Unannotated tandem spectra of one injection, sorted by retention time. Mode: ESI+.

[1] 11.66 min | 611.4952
611.497 (74), 609.478 (293), 608.495 (24), 329.208 (25), 328.229 (200), 327.408 (17), 327.224 (999), 327.164 (15), 309.276 (137), 303.230 (16), 301.178 (16), 267.152 (16), 161.127 (13), 147.111 (28)

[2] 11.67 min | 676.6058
674.485 (13), 673.492 (18), 611.485 (17), 610.484 (59), 609.481 (156), 395.257 (11), 366.138 (97), 365.134 (999), 338.105 (57), 337.103 (299), 328.229 (22), 327.227 (161), 284.265 (26), 283.260 (173)

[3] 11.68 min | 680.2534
677.548 (13), 610.479 (37), 609.481 (78), 367.140 (29), 366.137 (195), 365.134 (999), 361.234 (17), 339.112 (13), 338.108 (79), 337.102 (461), 328.232 (28), 327.224 (102), 283.262 (50), 243.099 (18)

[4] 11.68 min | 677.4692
675.556 (17), 611.488 (19), 610.484 (78), 609.481 (131), 393.291 (12), 367.142 (14), 366.136 (142), 365.134 (999), 338.105 (87), 337.103 (460), 328.227 (23), 327.225 (145), 284.261 (19), 283.260 (111)

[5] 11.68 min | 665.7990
663.551 (999), 609.483 (67), 563.370 (80), 505.333 (74), 447.292 (97), 389.245 (88), 365.132 (144), 325.195 (125), 273.180 (51), 233.172 (58), 227.196 (54), 157.122 (83), 117.088 (128), 115.072 (119)

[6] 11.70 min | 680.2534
677.506 (13), 611.491 (22), 610.495 (41), 609.482 (80), 553.421 (20), 367.141 (30), 366.137 (230), 365.134 (999), 338.104 (75), 337.102 (491), 328.227 (34), 327.224 (117), 284.261 (14), 283.260 (25)

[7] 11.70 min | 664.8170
628.493 (368), 621.418 (360), 609.486 (309), 563.384 (278), 527.393 (376), 505.335 (550), 447.290 (656), 445.269 (306), 389.247 (483), 365.134 (885), 325.198 (397), 233.173 (794), 175.130 (999), 117.088 (493)

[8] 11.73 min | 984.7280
984.733 (999), 737.501 (595), 563.387 (454), 505.339 (698), 386.788 (434), 291.213 (467), 273.187 (499), 270.710 (740), 233.174 (984), 215.151 (667), 175.128 (851), 159.133 (612), 157.120 (832), 117.087 (741)

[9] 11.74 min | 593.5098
593.506 (999), 591.494 (74), 591.454 (61), 590.589 (73), 590.514 (57), 538.328 (50), 527.403 (129), 337.124 (52), 327.226 (158), 311.296 (65), 217.115 (52), 125.129 (60), 109.066 (50), 97.097 (61)

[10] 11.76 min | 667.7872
667.788 (999), 665.554 (328), 664.556 (565), 621.417 (233), 563.376 (223), 505.333 (292), 447.292 (418), 409.264 (280), 389.247 (304), 366.140 (230), 365.135 (744), 325.196 (217), 233.171 (210), 175.127 (256)

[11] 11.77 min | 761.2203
737.503 (479), 621.418 (463), 563.371 (420), 505.337 (425), 467.309 (303), 447.289 (473), 445.224 (343), 291.218 (422), 233.172 (999), 186.123 (393), 175.129 (854), 157.117 (453), 117.088 (567), 115.070 (354)

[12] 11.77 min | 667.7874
667.787 (999), 665.562 (538), 664.555 (290), 621.415 (273), 563.377 (344), 505.331 (329), 447.295 (206), 409.261 (226), 389.250 (216), 365.133 (738), 325.196 (345), 233.172 (260), 186.120 (212), 117.086 (273)

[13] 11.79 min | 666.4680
664.557 (749), 663.551 (999), 621.414 (279), 563.379 (308), 505.334 (345), 467.304 (173), 447.293 (391), 409.263 (176), 389.251 (315), 365.137 (240), 233.171 (367), 175.131 (202), 157.118 (183), 117.087 (191)

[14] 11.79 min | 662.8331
621.418 (504), 563.372 (582), 505.333 (661), 447.290 (611), 389.251 (653), 311.289 (316), 310.278 (338), 309.276 (409), 291.212 (472), 233.172 (939), 186.122 (325), 175.129 (999), 157.119 (350), 117.086 (541)

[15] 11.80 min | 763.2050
737.507 (510), 679.463 (528), 621.415 (515), 505.331 (636), 467.305 (415), 447.298 (400), 409.267 (552), 291.215 (460), 233.176 (472), 215.145 (571), 175.128 (694), 157.120 (725), 117.086 (999), 115.072 (487)

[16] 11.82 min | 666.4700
664.555 (586), 663.553 (999), 621.418 (233), 563.376 (215), 505.333 (338), 447.290 (389), 389.250 (288), 365.133 (188), 325.200 (169), 233.173 (292), 186.121 (222), 175.129 (482), 157.118 (148), 117.088 (376)

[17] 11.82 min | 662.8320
621.415 (296), 563.374 (471), 505.332 (526), 447.292 (659), 389.254 (510), 310.281 (314), 309.278 (311), 291.218 (329), 233.172 (730), 186.121 (394), 175.131 (999), 157.118 (363), 117.087 (552), 115.071 (328)

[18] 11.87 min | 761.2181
737.507 (425), 679.454 (448), 621.420 (339), 563.378 (511), 505.330 (360), 447.287 (353), 409.272 (309), 389.253 (311), 273.182 (313), 233.170 (999), 186.120 (328), 175.130 (793), 157.118 (501), 117.087 (635)

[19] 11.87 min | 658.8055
563.374 (81), 561.372 (76), 447.287 (98), 425.315 (81), 349.260 (72), 311.291 (142), 310.280 (180), 309.278 (999), 291.212 (142), 233.173 (264), 175.129 (273), 157.119 (85), 117.086 (245), 115.072 (127)

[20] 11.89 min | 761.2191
737.495 (354), 679.457 (311), 621.419 (311), 505.335 (476), 447.297 (488), 445.227 (298), 438.282 (415), 291.214 (433), 244.163 (368), 233.171 (701), 186.123 (363), 175.129 (999), 157.121 (710), 117.087 (698)

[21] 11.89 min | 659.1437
657.504 (131), 656.532 (96), 563.370 (79), 505.332 (125), 447.291 (76), 349.254 (75), 311.282 (131), 310.275 (177), 309.277 (999), 291.209 (109), 233.171 (247), 175.129 (304), 117.086 (179), 115.075 (72)

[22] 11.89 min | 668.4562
668.461 (606), 621.419 (559), 563.377 (625), 505.336 (764), 496.326 (625), 467.301 (767), 447.292 (999), 438.289 (491), 409.267 (681), 389.249 (928), 365.133 (474), 186.121 (560), 175.129 (387), 117.087 (514)

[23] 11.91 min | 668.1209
668.123 (999), 621.417 (406), 563.377 (441), 505.332 (403), 467.304 (346), 447.290 (674), 438.288 (388), 409.265 (306), 389.251 (456), 365.135 (300), 233.173 (302), 186.121 (483), 175.129 (293), 157.119 (282)

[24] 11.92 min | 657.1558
655.540 (66), 563.380 (116), 505.336 (139), 447.289 (162), 389.248 (103), 339.102 (106), 310.278 (261), 309.275 (999), 291.215 (64), 265.247 (61), 233.171 (227), 175.131 (196), 117.086 (101), 115.070 (156)

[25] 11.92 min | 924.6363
923.016 (169), 922.662 (117), 922.155 (133), 922.019 (866), 921.719 (195), 921.640 (140), 612.499 (310), 611.496 (999), 609.488 (135), 557.438 (123), 513.398 (127), 365.133 (233), 337.101 (332), 309.278 (212)

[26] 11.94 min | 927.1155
927.113 (177), 925.121 (137), 924.639 (358), 924.143 (185), 923.022 (121), 613.511 (112), 612.506 (348), 611.498 (999), 557.423 (105), 514.398 (117), 365.138 (638), 338.102 (170), 337.105 (700), 166.089 (101)

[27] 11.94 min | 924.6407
924.634 (354), 923.030 (204), 922.177 (224), 922.012 (769), 921.648 (103), 612.498 (272), 611.498 (999), 609.478 (148), 557.427 (96), 514.391 (94), 365.132 (106), 337.101 (416), 310.280 (95), 309.280 (162)

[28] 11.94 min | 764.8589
764.861 (999), 737.497 (567), 554.371 (300), 505.332 (395), 467.310 (522), 447.291 (509), 438.294 (395), 389.250 (448), 380.244 (414), 233.172 (514), 186.123 (303), 175.131 (614), 157.119 (396), 117.086 (485)

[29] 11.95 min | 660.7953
621.417 (258), 563.376 (385), 505.331 (358), 447.293 (642), 389.250 (325), 310.279 (308), 309.277 (999), 291.215 (226), 233.172 (725), 215.143 (207), 175.130 (929), 157.118 (592), 117.087 (553), 115.072 (285)

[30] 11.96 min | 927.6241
927.624 (436), 925.677 (199), 925.637 (174), 925.134 (298), 924.648 (322), 612.504 (437), 611.498 (999), 513.389 (181), 366.138 (169), 365.133 (558), 338.104 (206), 337.102 (797), 309.274 (217), 227.200 (150)

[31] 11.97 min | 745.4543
745.451 (125), 743.593 (230), 742.588 (174), 611.490 (383), 610.482 (377), 609.484 (999), 606.454 (190), 605.454 (117), 463.356 (222), 445.236 (130), 328.235 (115), 327.219 (514), 309.274 (158), 301.205 (158)

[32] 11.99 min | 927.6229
927.627 (542), 925.649 (378), 925.137 (578), 924.762 (135), 924.644 (550), 924.141 (176), 612.504 (530), 611.499 (999), 557.404 (166), 366.135 (261), 365.136 (817), 337.104 (745), 309.284 (161), 227.197 (334)

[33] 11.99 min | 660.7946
621.418 (452), 563.377 (440), 505.330 (580), 447.294 (286), 425.311 (228), 389.250 (290), 310.280 (275), 309.276 (999), 291.214 (344), 233.172 (742), 175.130 (798), 157.119 (227), 137.102 (255), 117.086 (322)

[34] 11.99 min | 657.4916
657.500 (183), 655.512 (90), 563.375 (73), 505.337 (116), 447.289 (173), 389.254 (112), 311.296 (76), 310.278 (236), 309.276 (999), 233.175 (185), 175.128 (193), 157.115 (69), 137.102 (72), 117.088 (170)

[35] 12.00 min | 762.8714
737.509 (469), 679.458 (444), 621.420 (533), 563.378 (419), 496.329 (490), 447.294 (556), 389.253 (336), 291.212 (399), 233.172 (999), 215.142 (372), 186.120 (647), 175.129 (775), 157.118 (578), 117.087 (442)

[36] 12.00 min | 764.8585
764.856 (999), 738.497 (399), 737.501 (561), 679.463 (621), 505.336 (519), 496.336 (408), 447.291 (461), 438.292 (430), 389.250 (369), 233.169 (540), 186.121 (336), 175.129 (442), 157.118 (547), 117.085 (575)

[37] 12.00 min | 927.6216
927.622 (413), 925.689 (179), 925.142 (420), 924.636 (318), 924.145 (257), 612.496 (365), 611.501 (999), 513.393 (140), 371.099 (168), 366.139 (134), 365.133 (733), 337.107 (725), 309.277 (284), 227.197 (256)

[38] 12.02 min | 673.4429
671.531 (199), 622.749 (89), 609.485 (291), 607.449 (85), 606.453 (366), 605.450 (999), 365.133 (106), 345.236 (106), 327.275 (83), 327.221 (380), 325.211 (760), 283.259 (283), 215.136 (83), 159.118 (93)

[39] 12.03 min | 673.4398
671.534 (127), 609.481 (326), 606.459 (334), 605.452 (999), 563.384 (94), 389.249 (105), 365.138 (140), 346.246 (84), 327.225 (292), 326.217 (228), 325.212 (979), 323.196 (145), 283.261 (316), 85.073 (99)

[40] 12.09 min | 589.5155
589.509 (81), 587.500 (473), 306.272 (70), 285.262 (69), 284.267 (354), 284.059 (53), 283.261 (999), 265.255 (51), 263.247 (48), 247.237 (120), 233.226 (47), 149.133 (47), 123.112 (61), 107.079 (54)

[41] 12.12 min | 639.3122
637.534 (818), 637.482 (70), 636.928 (105), 545.871 (66), 389.168 (105), 365.135 (92), 343.206 (61), 338.106 (224), 337.101 (999), 327.191 (96), 326.199 (143), 325.197 (730), 323.183 (105), 125.092 (62)

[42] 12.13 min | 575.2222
572.946 (57), 572.478 (62), 368.839 (72), 366.142 (89), 365.133 (396), 338.107 (279), 337.105 (999), 336.101 (42), 326.198 (64), 295.201 (97), 261.105 (312), 213.165 (45), 179.144 (45), 123.115 (114)

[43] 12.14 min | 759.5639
737.507 (329), 679.460 (346), 621.415 (278), 505.332 (276), 467.302 (294), 447.292 (441), 445.231 (260), 233.172 (805), 215.145 (273), 186.120 (363), 175.129 (684), 157.119 (404), 117.087 (999), 115.072 (283)

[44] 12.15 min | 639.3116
637.531 (999), 605.449 (114), 573.440 (67), 365.135 (74), 338.088 (68), 337.105 (610), 326.204 (238), 325.192 (506), 325.133 (96), 283.265 (87), 277.181 (123), 265.185 (73), 259.027 (102), 111.077 (70)

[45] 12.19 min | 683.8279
679.461 (663), 621.410 (538), 505.335 (847), 447.292 (503), 445.273 (382), 367.145 (384), 366.134 (739), 365.134 (999), 338.107 (480), 337.101 (654), 291.213 (345), 233.172 (453), 175.128 (586), 117.084 (512)

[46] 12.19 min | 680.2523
621.411 (27), 611.496 (22), 609.480 (32), 505.325 (24), 447.293 (20), 367.139 (32), 366.139 (243), 365.133 (999), 338.104 (97), 337.101 (401), 327.231 (28), 243.100 (21), 175.129 (17), 157.115 (19)

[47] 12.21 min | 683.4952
679.464 (249), 563.377 (188), 505.331 (264), 447.289 (336), 389.247 (221), 366.138 (999), 365.134 (675), 338.104 (410), 337.100 (386), 291.215 (300), 233.173 (462), 175.130 (259), 157.117 (210), 117.087 (369)

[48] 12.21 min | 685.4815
679.466 (426), 621.415 (474), 564.380 (341), 563.372 (402), 505.330 (521), 447.295 (999), 409.266 (384), 389.249 (281), 291.212 (311), 233.171 (578), 175.130 (729), 157.119 (285), 117.088 (651), 115.072 (356)

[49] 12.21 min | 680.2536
621.414 (27), 611.502 (26), 563.373 (26), 445.279 (15), 389.248 (18), 387.233 (17), 367.141 (35), 366.138 (184), 365.134 (999), 338.105 (80), 337.102 (360), 327.225 (19), 233.170 (25), 175.129 (19)

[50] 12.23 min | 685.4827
679.457 (815), 621.419 (433), 563.377 (671), 505.330 (668), 447.291 (928), 409.263 (437), 389.251 (842), 291.217 (592), 233.173 (999), 186.121 (399), 175.129 (495), 157.120 (741), 117.087 (705), 115.071 (485)

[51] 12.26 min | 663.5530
663.548 (999), 621.416 (327), 563.376 (480), 505.330 (338), 503.314 (159), 447.290 (227), 389.247 (227), 380.249 (249), 365.134 (226), 325.199 (158), 311.295 (179), 233.170 (275), 186.121 (171), 117.087 (177)

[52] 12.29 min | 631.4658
631.459 (775), 629.508 (205), 425.354 (100), 351.220 (132), 350.209 (179), 349.211 (999), 345.237 (123), 337.099 (153), 327.224 (362), 283.264 (376), 247.245 (186), 226.948 (109), 149.130 (155), 147.011 (116)

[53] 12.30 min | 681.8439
679.456 (87), 621.416 (79), 563.380 (84), 505.333 (73), 447.292 (139), 367.140 (76), 366.139 (241), 365.134 (999), 338.108 (130), 337.104 (535), 233.172 (168), 186.119 (74), 175.130 (189), 117.087 (133)

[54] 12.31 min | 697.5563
697.559 (999), 695.573 (282), 632.467 (115), 631.466 (481), 623.046 (91), 609.071 (90), 544.424 (92), 350.213 (170), 349.208 (403), 337.100 (115), 328.222 (97), 327.228 (266), 322.705 (92), 226.943 (175)

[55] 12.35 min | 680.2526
621.417 (89), 563.378 (78), 505.329 (68), 447.292 (109), 389.248 (80), 367.145 (34), 366.135 (236), 365.134 (999), 338.107 (54), 337.102 (430), 233.172 (73), 175.129 (86), 117.087 (78), 115.072 (36)

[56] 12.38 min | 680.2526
621.418 (93), 563.371 (77), 505.333 (85), 447.292 (87), 389.251 (50), 367.139 (34), 366.137 (281), 365.134 (999), 338.105 (97), 337.102 (497), 233.172 (75), 175.128 (83), 157.119 (45), 117.087 (59)

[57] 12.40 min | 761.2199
737.496 (325), 679.458 (482), 621.428 (237), 563.375 (308), 505.337 (446), 447.297 (714), 445.233 (564), 438.287 (357), 233.173 (776), 186.119 (275), 184.072 (370), 175.130 (999), 157.119 (661), 117.086 (598)

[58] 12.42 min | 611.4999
611.503 (999), 609.488 (245), 337.099 (178), 333.267 (91), 332.262 (128), 331.260 (151), 330.245 (124), 329.241 (240), 328.224 (87), 327.225 (243), 309.274 (352), 301.203 (99), 267.158 (90), 135.111 (115)

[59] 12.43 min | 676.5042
611.500 (26), 609.488 (30), 563.376 (23), 448.291 (18), 447.300 (24), 425.310 (20), 366.140 (127), 365.134 (999), 338.109 (52), 337.102 (498), 233.171 (30), 226.950 (34), 175.127 (41), 117.086 (31)

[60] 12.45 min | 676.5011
621.406 (23), 505.332 (19), 447.285 (32), 389.250 (20), 366.136 (136), 365.133 (999), 338.104 (47), 337.102 (432), 233.172 (69), 226.948 (37), 175.129 (54), 157.117 (17), 117.086 (32), 87.041 (18)

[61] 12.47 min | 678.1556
621.419 (34), 563.377 (33), 505.336 (51), 389.250 (27), 366.136 (203), 365.135 (999), 338.105 (110), 337.102 (415), 291.214 (53), 233.170 (61), 175.131 (75), 157.118 (49), 117.086 (70), 115.070 (35)

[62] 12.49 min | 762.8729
737.501 (671), 622.417 (524), 621.415 (674), 563.373 (558), 505.335 (627), 445.232 (424), 389.248 (559), 244.162 (573), 233.172 (999), 215.159 (450), 186.120 (629), 175.130 (785), 157.116 (655), 117.088 (676)

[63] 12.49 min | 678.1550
607.398 (23), 599.435 (23), 563.372 (26), 505.334 (45), 447.299 (27), 407.296 (28), 366.138 (266), 365.134 (999), 338.107 (121), 337.103 (567), 291.218 (45), 233.172 (95), 175.128 (92), 117.088 (58)

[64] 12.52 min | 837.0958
837.085 (361), 834.693 (167), 833.687 (240), 557.421 (239), 514.385 (160), 513.391 (130), 496.829 (160), 365.266 (158), 279.179 (151), 249.105 (190), 233.170 (191), 227.199 (999), 175.130 (235), 117.085 (380)

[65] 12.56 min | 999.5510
997.751 (23), 995.720 (21), 686.433 (54), 685.432 (135), 426.384 (16), 339.102 (22), 338.104 (244), 337.102 (999), 333.171 (16), 310.278 (22), 309.275 (25), 233.175 (16), 117.088 (34), 87.044 (13)

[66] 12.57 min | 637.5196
637.525 (328), 635.502 (282), 634.464 (74), 567.424 (87), 563.347 (76), 366.145 (74), 365.138 (217), 349.266 (75), 337.099 (769), 325.197 (999), 322.995 (68), 226.943 (187), 187.153 (72), 107.085 (75)

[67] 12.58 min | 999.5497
686.439 (38), 685.428 (118), 339.108 (20), 338.104 (231), 337.101 (999), 249.111 (14), 233.173 (11), 208.213 (11), 200.139 (11), 175.127 (18)

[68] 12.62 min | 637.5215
637.519 (682), 635.507 (301), 338.103 (134), 337.098 (690), 326.212 (154), 326.194 (153), 325.254 (112), 325.195 (999), 301.180 (93), 285.180 (99), 171.113 (94), 162.997 (90), 158.960 (174), 110.062 (88)

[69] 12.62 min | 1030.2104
1030.225 (155), 1028.706 (65), 1028.183 (36), 1027.710 (61), 1027.198 (55), 686.431 (62), 685.439 (58), 558.418 (43), 445.234 (28), 367.142 (67), 366.139 (369), 365.135 (999), 305.252 (45), 183.133 (29)

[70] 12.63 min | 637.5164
637.520 (529), 635.505 (321), 365.133 (153), 353.249 (82), 351.275 (87), 338.102 (132), 337.105 (685), 328.232 (117), 327.229 (112), 327.196 (86), 326.204 (155), 325.198 (999), 262.246 (94), 226.947 (133)

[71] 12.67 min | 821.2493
819.537 (452), 795.542 (448), 737.503 (280), 563.374 (427), 467.807 (294), 447.290 (291), 389.247 (273), 291.211 (367), 244.163 (288), 233.171 (592), 175.129 (999), 157.120 (572), 117.087 (659), 115.071 (307)

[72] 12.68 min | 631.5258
631.523 (999), 323.253 (110), 319.192 (131), 312.296 (152), 311.291 (334), 283.261 (110), 265.251 (397), 248.240 (232), 247.235 (193), 226.948 (174), 209.185 (148), 167.139 (154), 107.084 (131), 97.055 (110)

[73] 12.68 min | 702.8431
621.410 (191), 503.328 (129), 445.275 (118), 438.285 (258), 409.264 (119), 389.249 (136), 379.244 (185), 365.133 (999), 234.171 (152), 233.173 (385), 197.110 (129), 175.129 (248), 157.115 (119), 117.089 (302)

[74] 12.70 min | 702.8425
680.464 (196), 679.461 (235), 621.425 (145), 563.377 (367), 505.335 (159), 503.318 (179), 447.294 (346), 365.133 (999), 307.269 (256), 247.153 (157), 233.168 (294), 175.131 (409), 157.121 (159), 117.087 (431)

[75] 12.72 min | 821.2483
621.411 (451), 563.376 (375), 525.353 (437), 505.336 (375), 447.302 (434), 438.289 (420), 233.172 (999), 215.141 (636), 186.120 (405), 175.129 (944), 157.122 (369), 117.085 (466), 115.072 (317), 99.075 (361)

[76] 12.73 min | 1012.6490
1012.649 (579), 1010.676 (999), 1010.160 (632), 1009.210 (332), 1008.700 (418), 447.301 (355), 367.263 (317), 291.214 (339), 273.184 (388), 233.175 (596), 175.130 (937), 159.136 (419), 157.118 (426), 117.087 (408)

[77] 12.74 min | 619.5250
619.524 (999), 616.523 (55), 577.058 (56), 487.813 (69), 363.275 (84), 327.222 (60), 312.329 (78), 311.294 (122), 307.146 (64), 303.185 (58), 275.080 (56), 133.098 (57), 87.974 (67), 83.056 (61)

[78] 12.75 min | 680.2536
621.413 (40), 563.374 (55), 551.321 (43), 505.332 (68), 495.261 (43), 447.289 (81), 389.250 (40), 366.138 (212), 365.133 (999), 338.106 (80), 337.102 (489), 233.173 (86), 175.129 (86), 117.088 (35)

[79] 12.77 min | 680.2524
621.417 (37), 607.384 (31), 563.375 (44), 551.328 (34), 505.333 (67), 495.263 (28), 447.290 (75), 367.136 (30), 366.137 (241), 365.133 (999), 338.104 (135), 337.102 (413), 175.128 (46), 117.086 (59)

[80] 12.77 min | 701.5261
679.458 (500), 621.415 (306), 563.373 (418), 506.334 (278), 505.333 (335), 447.286 (268), 389.252 (407), 291.214 (507), 233.171 (755), 175.131 (999), 166.123 (291), 157.114 (356), 117.087 (599), 115.071 (297)

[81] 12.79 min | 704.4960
679.450 (100), 621.419 (87), 505.331 (115), 447.296 (103), 389.252 (148), 387.231 (74), 365.134 (999), 291.214 (97), 233.172 (195), 186.121 (74), 176.132 (79), 175.131 (191), 117.085 (143), 115.070 (83)

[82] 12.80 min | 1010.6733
1010.678 (868), 1008.703 (528), 1008.195 (988), 1007.695 (999), 523.378 (120), 513.383 (185), 407.307 (119), 349.265 (178), 306.249 (110), 305.249 (448), 233.174 (162), 195.153 (113), 175.127 (283), 117.084 (164)

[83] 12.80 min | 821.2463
796.548 (395), 795.552 (366), 679.445 (463), 554.366 (301), 505.341 (293), 447.289 (455), 438.787 (288), 418.289 (320), 233.173 (999), 215.139 (456), 175.128 (860), 157.117 (659), 117.087 (552), 115.071 (529)

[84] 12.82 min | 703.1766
679.458 (227), 621.417 (225), 563.373 (524), 505.331 (225), 447.290 (272), 389.249 (260), 365.132 (999), 291.216 (279), 233.172 (451), 215.143 (188), 175.130 (538), 157.118 (193), 117.087 (643), 115.070 (286)

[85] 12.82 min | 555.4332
555.437 (206), 328.232 (133), 327.226 (999), 305.239 (79), 273.175 (632), 247.238 (67), 219.206 (55), 181.155 (93), 167.136 (73), 153.124 (59), 135.113 (97), 111.112 (75), 109.088 (69), 95.083 (95)

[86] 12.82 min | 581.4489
581.445 (205), 545.487 (45), 328.229 (141), 327.224 (999), 307.271 (38), 301.196 (79), 300.194 (162), 299.191 (727), 268.161 (78), 267.157 (48), 263.999 (38), 261.215 (40), 248.243 (51), 150.122 (37)

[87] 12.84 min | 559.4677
559.466 (999), 556.423 (34), 355.106 (39), 337.103 (53), 328.226 (58), 327.220 (104), 305.242 (88), 292.232 (33), 277.201 (44), 274.181 (48), 255.225 (98), 140.999 (32), 133.108 (37), 111.900 (38)

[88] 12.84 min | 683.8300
679.465 (557), 621.415 (355), 563.374 (395), 555.442 (366), 505.332 (474), 447.291 (694), 366.138 (952), 365.134 (999), 338.105 (589), 337.103 (677), 233.172 (599), 175.129 (690), 157.119 (496), 117.087 (872)

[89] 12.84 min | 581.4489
581.454 (311), 329.238 (51), 328.227 (129), 327.324 (32), 327.225 (999), 300.197 (102), 299.193 (943), 267.152 (58), 261.216 (46), 243.221 (47), 173.130 (35), 165.122 (34), 151.872 (31), 95.081 (61)

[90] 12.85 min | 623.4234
621.538 (562), 621.441 (114), 620.532 (187), 556.439 (328), 555.435 (642), 337.107 (119), 328.228 (103), 327.226 (999), 311.248 (77), 291.193 (98), 274.188 (90), 273.177 (710), 265.253 (72), 241.268 (74)

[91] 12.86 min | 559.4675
559.468 (999), 556.440 (72), 541.398 (31), 329.237 (39), 328.224 (106), 327.227 (46), 325.201 (44), 274.183 (67), 273.174 (87), 261.109 (38), 255.229 (132), 246.120 (37), 123.076 (30), 93.070 (51)

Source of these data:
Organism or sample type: Homo sapiens
Mass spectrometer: maXis
Study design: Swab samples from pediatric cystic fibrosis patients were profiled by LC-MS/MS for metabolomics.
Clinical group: pediatric cystic fibrosis
Method: maXis LC-MS/MS
Title: Pediatric CF samples
Accession: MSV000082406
